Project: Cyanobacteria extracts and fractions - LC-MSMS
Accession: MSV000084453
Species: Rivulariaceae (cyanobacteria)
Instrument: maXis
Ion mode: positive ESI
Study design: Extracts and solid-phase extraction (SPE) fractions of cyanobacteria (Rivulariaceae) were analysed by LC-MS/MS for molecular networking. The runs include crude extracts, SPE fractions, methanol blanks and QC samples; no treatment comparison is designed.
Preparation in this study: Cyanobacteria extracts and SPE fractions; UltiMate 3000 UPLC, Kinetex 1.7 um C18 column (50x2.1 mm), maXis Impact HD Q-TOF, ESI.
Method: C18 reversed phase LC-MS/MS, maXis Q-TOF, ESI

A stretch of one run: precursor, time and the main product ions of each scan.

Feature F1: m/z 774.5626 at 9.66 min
771.601 (100), 772.604 (68), 173.131 (52), 115.082 (29), 231.179 (21), 117.062 (14), 214.136 (12), 185.114 (11), 371.232 (8), 174.134 (8), 429.277 (8), 289.223 (7), 771.034 (7), 387.264 (6), 487.317 (6), 80.996 (5), 233.156 (5), 175.111 (5), 485.341 (5), 427.303 (4), 427.328 (4), 426.332 (4), 543.391 (4), 311.209 (4), 369.252 (4), 255.142 (4), 347.268 (3), 101.065 (3)

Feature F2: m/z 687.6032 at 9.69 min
687.603 (100), 685.544 (3), 684.556 (2), 641.537 (1), 642.536 (1), 639.521 (1), 392.347 (1), 640.525 (1), 560.507 (1), 332.249 (1)

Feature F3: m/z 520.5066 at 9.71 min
264.254 (100), 265.258 (17), 282.266 (15), 236.221 (15), 252.254 (12), 208.187 (8), 283.270 (3), 237.222 (3), 253.257 (3), 266.263 (2), 520.507 (2)

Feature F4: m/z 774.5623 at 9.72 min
771.600 (100), 173.131 (68), 772.602 (60), 115.082 (26), 231.178 (23), 185.112 (18), 117.062 (15), 214.135 (13), 371.232 (10), 487.323 (10), 174.134 (9), 289.223 (8), 233.157 (8), 427.296 (7), 429.272 (7), 80.997 (7), 243.158 (6), 175.111 (5), 369.252 (5), 771.503 (5), 445.310 (5), 543.383 (4), 772.525 (4), 601.426 (4), 116.086 (4), 101.064 (4), 503.352 (3), 488.317 (3)

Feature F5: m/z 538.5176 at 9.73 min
264.254 (100), 208.187 (25), 265.257 (20), 282.266 (15), 236.220 (15), 252.253 (12), 226.199 (4), 209.190 (4), 283.269 (3), 520.505 (3), 196.185 (3), 253.256 (3), 237.223 (2)

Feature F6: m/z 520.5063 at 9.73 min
264.254 (100), 208.186 (31), 265.257 (19), 282.265 (16), 252.254 (13), 236.221 (12), 226.201 (6), 475.396 (5), 253.255 (4), 209.190 (4), 520.505 (3), 196.186 (3), 502.491 (3), 473.374 (2), 237.225 (2)

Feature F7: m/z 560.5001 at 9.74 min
560.500 (100), 264.254 (52), 208.187 (10), 290.270 (7), 252.252 (6), 282.266 (6), 557.491 (4), 278.271 (4), 558.443 (4), 262.237 (3), 546.518 (3), 558.496 (3), 557.430 (3), 528.508 (3), 265.260 (3), 135.090 (2), 521.373 (2), 226.200 (2), 276.255 (2), 308.279 (2), 304.289 (1), 260.221 (1), 236.220 (1), 151.126 (1)

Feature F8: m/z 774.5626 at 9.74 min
173.131 (100), 771.599 (54), 115.082 (46), 772.607 (44), 231.178 (34), 185.113 (24), 117.062 (23), 214.137 (19), 445.310 (14), 371.232 (14), 429.274 (12), 174.135 (11), 233.159 (11), 487.316 (10), 772.547 (10), 80.997 (9), 175.110 (9), 369.253 (9), 727.549 (9), 311.214 (8), 489.327 (7), 770.602 (7), 255.144 (6), 561.392 (6), 347.267 (6), 543.385 (6), 243.157 (6), 116.087 (6)

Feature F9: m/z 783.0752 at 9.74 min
173.131 (100), 115.082 (57), 262.237 (50), 779.614 (38), 214.137 (36), 780.604 (33), 231.179 (28), 738.605 (27), 739.606 (24), 586.557 (20), 185.112 (19), 604.563 (17), 117.062 (16), 781.525 (15), 366.293 (14), 342.327 (13), 587.551 (12), 394.330 (10), 289.223 (10), 369.255 (10), 371.231 (10), 429.280 (10), 783.073 (10), 766.621 (10), 781.191 (10), 740.609 (9), 737.513 (9), 487.323 (9)

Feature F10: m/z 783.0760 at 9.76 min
173.132 (100), 738.605 (67), 779.610 (58), 115.083 (50), 262.238 (41), 185.113 (34), 780.616 (33), 231.179 (26), 739.603 (24), 781.526 (23), 289.223 (22), 783.068 (21), 586.560 (20), 214.135 (20), 243.161 (19), 472.357 (17), 429.290 (15), 366.293 (14), 604.571 (14), 101.064 (14), 369.254 (12), 371.227 (11), 503.345 (11), 348.276 (11)

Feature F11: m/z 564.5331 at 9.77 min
264.254 (100), 262.238 (40), 265.257 (23), 290.271 (21), 282.266 (19), 252.255 (11), 562.514 (9), 263.239 (8), 278.271 (8), 280.249 (7), 546.523 (7), 276.253 (6), 291.276 (6), 266.266 (5), 308.280 (4), 547.529 (4), 283.268 (4), 281.252 (3), 561.507 (3), 236.220 (3), 250.235 (3), 310.298 (2), 562.449 (2), 528.506 (2), 277.261 (2)

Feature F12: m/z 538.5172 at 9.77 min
522.521 (100), 264.254 (83), 270.265 (32), 298.298 (27), 523.526 (26), 252.252 (21), 280.288 (18), 265.258 (18), 284.281 (17), 242.232 (14), 282.265 (13), 236.221 (11), 504.511 (10), 256.250 (9), 208.188 (9), 266.269 (8), 288.278 (6), 316.310 (5), 123.088 (5), 109.071 (5), 520.503 (5), 271.269 (5), 209.190 (4), 299.297 (4), 95.050 (3), 268.284 (3), 280.248 (3), 281.291 (3)

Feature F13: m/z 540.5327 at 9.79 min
522.521 (100), 264.253 (55), 270.264 (48), 523.527 (39), 298.298 (35), 242.231 (24), 284.281 (22), 280.285 (21), 252.253 (20), 256.249 (18), 282.266 (14), 266.269 (12), 208.186 (12), 236.220 (11), 265.256 (11), 316.310 (9), 271.269 (8), 524.531 (8), 299.301 (7), 504.509 (7), 540.533 (7), 302.294 (5), 95.052 (5), 281.290 (5), 288.272 (4), 81.036 (4), 283.268 (4), 253.257 (4)

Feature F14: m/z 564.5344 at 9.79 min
262.238 (100), 264.253 (39), 562.514 (25), 263.241 (18), 290.272 (15), 280.250 (14), 276.254 (13), 250.237 (10), 265.259 (6), 282.266 (6), 546.520 (6), 308.280 (5), 278.272 (5), 252.252 (5), 277.259 (5), 291.274 (4), 121.073 (3), 208.187 (3), 294.264 (3), 236.222 (3), 281.251 (3), 561.500 (3), 251.239 (3), 292.285 (3), 266.270 (2), 253.256 (2), 548.536 (2), 547.524 (2)

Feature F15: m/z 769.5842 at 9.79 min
769.585 (100), 767.605 (16), 264.253 (10), 766.594 (4), 371.229 (3), 173.130 (3), 574.555 (3), 598.512 (2), 599.518 (2), 562.553 (2), 265.256 (2), 117.062 (2), 236.219 (2), 208.185 (2), 725.579 (2), 723.516 (2), 637.549 (1), 755.624 (1), 729.538 (1), 197.095 (1), 489.405 (1), 247.225 (1), 725.525 (1), 767.423 (1), 727.546 (1), 156.146 (1), 721.510 (1), 693.527 (1)

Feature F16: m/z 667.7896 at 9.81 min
667.788 (100), 598.517 (9), 599.518 (7), 665.526 (4), 664.531 (3), 409.257 (2), 438.281 (2), 366.327 (2), 389.242 (1), 650.568 (1), 447.289 (1), 175.109 (1), 505.328 (1), 186.105 (1), 525.343 (1), 600.528 (1), 233.156 (1), 380.240 (1), 313.186 (1), 603.408 (1), 367.334 (1), 647.510 (1), 496.330 (1), 554.370 (1), 497.325 (1)

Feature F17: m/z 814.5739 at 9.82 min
814.574 (100), 173.130 (3), 811.630 (3), 812.597 (2), 307.247 (1), 231.180 (1), 785.551 (1), 214.136 (1), 115.080 (1), 648.556 (1), 812.510 (1), 185.110 (1), 636.590 (1), 243.160 (1), 637.598 (1), 654.608 (1), 652.594 (1), 811.484 (1)

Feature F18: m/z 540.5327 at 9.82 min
264.253 (100), 522.522 (78), 284.280 (41), 280.287 (28), 282.266 (26), 298.298 (26), 270.265 (25), 265.257 (25), 523.527 (22), 537.450 (21), 242.233 (17), 272.207 (17), 538.452 (16), 266.268 (16), 256.249 (16), 208.186 (14), 285.284 (13), 252.255 (12), 524.516 (12), 540.533 (10), 109.071 (10), 95.053 (9), 236.224 (9), 499.396 (8), 283.264 (7), 497.384 (7), 299.300 (6), 520.507 (6)

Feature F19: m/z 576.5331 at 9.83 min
574.519 (100), 274.239 (35), 284.283 (25), 573.505 (17), 559.513 (17), 573.461 (15), 257.214 (14), 145.077 (13), 576.526 (13), 560.526 (13), 95.053 (12), 140.003 (11), 574.375 (10), 210.089 (10), 557.467 (10), 94.033 (9), 275.238 (9), 109.074 (8), 179.160 (8), 292.249 (7), 133.075 (7), 101.042 (7), 147.091 (6), 148.090 (6), 303.267 (6), 320.284 (5), 529.437 (5), 123.092 (5)

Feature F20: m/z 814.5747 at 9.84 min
814.573 (100), 173.131 (3), 115.082 (1), 214.136 (1), 811.624 (1), 812.639 (1), 812.092 (1), 231.180 (1), 185.113 (1), 811.549 (1)

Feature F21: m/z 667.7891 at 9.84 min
667.789 (100), 366.327 (7), 665.533 (4), 598.519 (2), 664.523 (2), 367.335 (2), 467.300 (1), 409.759 (1), 409.259 (1), 389.244 (1), 331.201 (1), 563.375 (1), 175.110 (1), 447.289 (1), 621.409 (1), 100.082 (1), 215.130 (1), 438.276 (1), 505.326 (1), 438.781 (1), 496.329 (1), 380.236 (1), 186.103 (1), 583.398 (1)

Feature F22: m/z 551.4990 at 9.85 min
551.499 (100), 534.521 (63), 535.525 (36), 278.270 (35), 296.283 (33), 256.247 (26), 314.293 (19), 264.254 (16), 261.242 (8), 297.287 (7), 282.266 (6), 135.090 (6), 279.272 (6), 95.053 (5), 109.070 (5), 107.055 (5), 265.255 (4), 315.298 (4), 83.051 (4), 516.507 (4), 81.035 (3), 121.073 (3), 536.527 (3), 549.483 (3), 266.266 (3), 252.256 (3), 149.107 (3), 326.292 (2)

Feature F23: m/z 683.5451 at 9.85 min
683.545 (100), 681.510 (50), 662.612 (22), 616.531 (17), 680.548 (15), 618.541 (13), 278.234 (13), 637.502 (10), 663.605 (10), 639.524 (9), 261.202 (9), 640.527 (8), 607.575 (7), 617.532 (7), 296.245 (6), 641.547 (6), 447.286 (5), 636.478 (5), 664.626 (4), 135.090 (4), 342.212 (4), 619.550 (4), 523.311 (4), 639.414 (4), 123.089 (4), 665.485 (4), 322.255 (4), 667.495 (4)

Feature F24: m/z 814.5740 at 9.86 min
814.573 (100), 173.130 (2), 115.082 (1), 811.631 (1), 812.639 (1), 214.135 (1), 185.112 (1), 243.160 (1)

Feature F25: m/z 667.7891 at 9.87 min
667.789 (100), 366.328 (20), 367.332 (5), 665.562 (5), 100.080 (3), 664.523 (2), 380.235 (2), 389.241 (1), 505.332 (1), 665.451 (1), 496.323 (1), 598.511 (1), 467.303 (1), 438.280 (1), 117.061 (1), 351.214 (1), 554.366 (1), 664.597 (1), 409.760 (1), 394.363 (1), 447.287 (1), 175.110 (1), 647.522 (1), 496.825 (1), 427.382 (1), 621.409 (1), 625.499 (1), 342.205 (1)

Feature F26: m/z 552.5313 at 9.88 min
534.522 (100), 278.270 (74), 264.253 (47), 550.625 (46), 296.280 (44), 535.526 (42), 256.247 (37), 314.293 (19), 297.285 (18), 95.055 (15), 279.271 (13), 282.268 (12), 516.510 (11), 536.529 (8), 265.255 (8), 121.073 (8), 109.072 (7), 257.252 (7), 266.262 (7), 511.388 (6), 81.036 (6), 83.052 (6), 123.088 (6), 261.245 (6), 135.091 (6), 550.698 (5), 252.251 (5), 549.433 (5)

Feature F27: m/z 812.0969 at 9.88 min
173.131 (100), 115.082 (38), 214.136 (37), 185.113 (33), 231.179 (30), 809.621 (29), 812.096 (27), 809.548 (26), 809.207 (25), 809.691 (22), 809.886 (21), 808.880 (19), 174.135 (17), 289.222 (16), 808.621 (16), 80.996 (15), 233.158 (15), 369.256 (12), 117.064 (11), 810.513 (10), 630.578 (10), 764.623 (10), 232.181 (10), 574.517 (10)

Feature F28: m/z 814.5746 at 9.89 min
814.574 (100), 173.131 (3), 115.082 (1), 812.600 (1), 231.178 (1), 214.134 (1), 811.640 (1), 812.097 (1)

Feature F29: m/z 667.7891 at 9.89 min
667.789 (100), 366.328 (23), 665.570 (16), 367.331 (6), 100.080 (2), 394.361 (2), 409.260 (2), 438.280 (2), 664.528 (2), 496.327 (1), 598.521 (1), 505.330 (1), 380.238 (1), 447.293 (1), 389.244 (1), 563.376 (1), 117.062 (1), 427.381 (1), 625.503 (1), 664.447 (1), 648.524 (1), 282.261 (1), 438.787 (1), 503.321 (1), 371.226 (1), 368.339 (1), 380.743 (1)

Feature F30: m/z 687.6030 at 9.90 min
687.602 (100), 685.560 (5), 685.504 (4), 621.393 (3), 684.551 (3), 685.435 (3), 392.346 (2), 641.533 (2), 684.494 (2), 639.520 (2), 616.524 (2), 685.786 (2), 622.393 (1), 617.532 (1), 640.521 (1), 643.522 (1), 667.794 (1), 667.497 (1), 562.526 (1), 618.551 (1), 619.540 (1), 668.137 (1), 668.461 (1), 496.339 (1), 669.496 (1), 142.915 (1), 449.369 (1), 618.514 (1)

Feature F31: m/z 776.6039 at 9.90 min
776.604 (100), 774.590 (27), 307.251 (7), 773.629 (6), 367.200 (4), 734.554 (4), 374.293 (2), 490.344 (2), 735.556 (2), 497.391 (2), 709.573 (2), 773.502 (2), 774.860 (2), 609.508 (2), 375.304 (2), 606.536 (2), 385.209 (2), 715.562 (1), 733.569 (1), 772.624 (1), 637.568 (1), 715.515 (1), 672.551 (1), 738.598 (1), 732.558 (1), 135.088 (1), 720.616 (1), 638.563 (1)

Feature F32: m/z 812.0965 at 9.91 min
173.131 (100), 115.082 (53), 231.178 (47), 185.113 (43), 809.556 (37), 214.137 (27), 809.628 (24), 243.160 (22), 174.135 (18), 753.542 (18), 808.630 (17), 809.216 (17), 812.094 (16), 765.624 (15), 272.182 (14), 630.583 (12), 233.157 (12), 429.272 (11), 754.549 (10), 232.181 (9), 808.887 (9)

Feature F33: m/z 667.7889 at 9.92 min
665.569 (100), 667.789 (95), 366.327 (6), 664.522 (2), 367.328 (2)

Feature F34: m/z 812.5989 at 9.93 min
173.132 (100), 115.081 (34), 185.113 (30), 812.607 (28), 810.634 (24), 809.610 (22), 231.177 (22), 174.134 (14), 214.137 (13), 429.280 (12), 753.551 (11), 809.211 (11), 765.625 (11), 175.111 (10), 574.517 (10), 272.183 (10), 233.157 (9), 289.227 (8), 80.996 (8), 445.308 (7)

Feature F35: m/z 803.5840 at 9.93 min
173.131 (100), 800.633 (57), 115.083 (30), 801.632 (29), 231.179 (27), 185.113 (22), 117.061 (20), 214.136 (16), 371.231 (14), 174.134 (13), 799.627 (13), 429.276 (11), 80.996 (10), 233.155 (10), 487.320 (9), 311.204 (8), 139.046 (7), 764.617 (7), 427.294 (6), 394.324 (6), 485.344 (6), 255.141 (6), 603.411 (6), 801.484 (6), 101.065 (6), 263.241 (5), 620.595 (5), 175.113 (5)

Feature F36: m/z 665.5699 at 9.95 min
665.570 (100), 663.517 (3), 662.518 (2), 663.432 (1), 662.599 (1), 136.033 (1), 438.281 (1), 645.505 (1), 662.443 (1), 366.329 (1), 508.468 (1), 282.267 (1), 264.255 (1), 409.259 (1), 621.429 (1), 157.080 (1), 371.237 (1), 606.550 (1), 389.243 (1)

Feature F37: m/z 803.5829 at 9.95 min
173.130 (100), 800.632 (96), 801.638 (67), 115.082 (55), 185.113 (46), 214.137 (33), 799.628 (30), 231.178 (26), 429.279 (22), 500.393 (21), 243.159 (15), 117.061 (14), 264.247 (14), 289.224 (14), 262.237 (13), 371.231 (13), 620.587 (13), 175.110 (12), 619.579 (11), 602.574 (11), 800.550 (11), 601.575 (10), 263.242 (10), 603.411 (10), 174.134 (9), 311.205 (9), 782.630 (9), 764.622 (9)

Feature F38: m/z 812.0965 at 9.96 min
173.131 (100), 809.584 (71), 115.081 (55), 231.177 (52), 214.137 (39), 185.113 (32), 810.584 (32), 117.063 (25), 272.184 (22), 812.099 (21), 243.161 (19), 808.618 (16), 765.619 (16), 371.230 (15), 764.621 (15), 429.276 (14), 289.226 (14), 545.359 (11), 808.697 (11), 233.157 (11)

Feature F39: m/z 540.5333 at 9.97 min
522.521 (100), 284.281 (81), 256.249 (58), 266.270 (42), 523.525 (38), 285.284 (14), 257.251 (12), 504.511 (9), 302.293 (8), 267.272 (7), 524.527 (7), 254.269 (5), 95.053 (5), 540.533 (4), 109.071 (4), 238.235 (4), 505.511 (3), 97.070 (3), 81.035 (3), 312.313 (2), 228.216 (2), 210.201 (2)

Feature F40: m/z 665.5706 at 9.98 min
665.570 (100), 663.518 (5), 662.551 (1), 508.471 (1), 662.520 (1), 646.615 (1), 647.616 (1), 136.035 (1), 382.359 (1), 662.444 (1), 600.527 (1), 645.497 (1), 331.200 (1), 119.056 (1)

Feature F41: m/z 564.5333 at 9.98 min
262.238 (100), 263.241 (20), 562.514 (19), 280.250 (17), 250.237 (9), 290.271 (8), 284.280 (6), 548.536 (6), 546.519 (4), 281.252 (3), 310.296 (3), 549.542 (3), 291.273 (2)

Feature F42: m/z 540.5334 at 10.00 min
522.522 (100), 284.282 (76), 256.248 (59), 266.269 (42), 523.525 (36), 285.285 (15), 504.513 (12), 267.272 (11), 257.250 (9), 302.293 (8), 537.472 (7), 81.035 (6), 254.268 (6), 228.215 (6), 95.053 (5), 109.071 (4), 123.087 (4), 505.513 (4), 524.530 (3), 497.372 (3), 312.314 (3), 499.394 (3), 282.264 (3), 238.234 (3), 210.201 (3), 283.266 (2), 538.413 (2), 540.534 (2)

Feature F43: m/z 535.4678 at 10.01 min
535.466 (100), 264.256 (12), 282.264 (5), 265.258 (4), 284.282 (4), 522.522 (4), 533.525 (4), 489.413 (3), 256.250 (3), 250.237 (2), 491.409 (2), 533.487 (2), 532.483 (2), 252.253 (2), 533.379 (2), 490.403 (2), 266.270 (1), 236.221 (1), 121.073 (1), 137.104 (1), 278.271 (1), 208.188 (1), 532.391 (1), 492.436 (1), 135.089 (1), 283.271 (1), 263.242 (1), 280.244 (1)

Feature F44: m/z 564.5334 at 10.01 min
262.238 (100), 548.538 (77), 280.250 (37), 263.238 (26), 562.512 (24), 310.301 (24), 549.542 (22), 284.281 (22), 292.285 (17), 250.236 (13), 266.270 (12), 561.480 (10), 256.246 (8), 95.055 (8), 290.274 (8), 530.523 (7), 282.268 (7), 121.071 (7), 302.290 (7), 285.283 (6), 208.192 (5), 546.518 (5), 531.525 (5), 107.056 (5), 264.249 (5), 561.403 (5), 547.521 (5), 296.284 (5)

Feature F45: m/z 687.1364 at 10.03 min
687.136 (100), 685.438 (44), 621.396 (8), 685.518 (6), 684.552 (5), 620.559 (4), 641.533 (3), 618.545 (3), 642.539 (2), 505.330 (2), 280.250 (2), 622.406 (2), 684.494 (2), 621.562 (2), 640.522 (2), 175.111 (2), 389.239 (2), 433.383 (2), 298.259 (2), 432.379 (2), 447.281 (2), 623.392 (2), 639.516 (2), 117.063 (1), 630.545 (1), 563.372 (1), 683.986 (1), 683.583 (1)

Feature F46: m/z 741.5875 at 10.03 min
741.588 (100), 738.592 (4), 739.566 (4), 739.514 (2), 574.515 (2), 606.558 (2), 495.251 (1), 716.494 (1), 607.541 (1), 664.455 (1), 739.337 (1), 551.330 (1), 693.566 (1), 639.517 (1), 699.535 (1), 270.233 (1), 395.357 (1), 415.261 (1), 693.540 (1), 665.547 (1), 603.557 (1), 133.062 (1), 396.327 (1), 725.690 (1), 266.240 (1), 177.148 (1), 446.281 (1), 679.491 (1)

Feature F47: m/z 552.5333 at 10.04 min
264.254 (100), 282.266 (17), 265.257 (17), 278.269 (16), 208.186 (14), 250.238 (13), 252.253 (12), 222.204 (12), 236.221 (10), 550.628 (10), 534.524 (4), 266.264 (3), 279.274 (3), 283.270 (3), 296.284 (3), 237.224 (3), 254.234 (3), 268.251 (2), 516.515 (2), 270.266 (2), 251.239 (2), 535.523 (2)

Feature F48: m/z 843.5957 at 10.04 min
843.595 (100), 841.694 (4), 173.131 (3), 841.631 (3), 710.602 (2), 115.081 (2), 840.694 (2), 780.642 (2), 841.569 (2), 618.579 (2), 711.607 (1), 262.243 (1), 601.575 (1), 840.616 (1), 600.574 (1), 841.372 (1), 841.122 (1), 185.113 (1), 839.657 (1), 619.595 (1), 214.138 (1), 783.630 (1), 174.138 (1), 776.591 (1), 782.638 (1), 777.604 (1), 842.003 (1), 243.160 (1)

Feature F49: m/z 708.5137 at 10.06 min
607.391 (100), 551.327 (100), 663.455 (80), 495.262 (79), 608.395 (42), 552.331 (39), 664.458 (37), 496.266 (20), 439.196 (14), 609.394 (9), 665.461 (8), 553.336 (7), 497.272 (6), 440.202 (4), 574.510 (4), 383.132 (4), 705.577 (3), 706.571 (3), 705.811 (2), 706.144 (2)

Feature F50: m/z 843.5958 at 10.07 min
843.596 (100), 173.131 (3), 710.607 (2), 841.648 (2), 840.699 (2), 841.700 (1), 780.634 (1), 841.124 (1), 231.176 (1), 618.588 (1), 262.238 (1), 600.566 (1), 233.159 (1), 214.134 (1), 841.914 (1), 781.643 (1), 185.111 (1), 115.081 (1), 80.996 (1), 243.161 (1), 711.607 (1), 272.184 (1), 841.220 (1)

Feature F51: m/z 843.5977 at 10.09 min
843.596 (100), 173.132 (2), 841.645 (2), 115.082 (1), 231.178 (1), 214.137 (1), 840.691 (1), 841.117 (1), 600.574 (1), 185.114 (1), 841.725 (1), 840.648 (1), 262.237 (1), 182.168 (1)
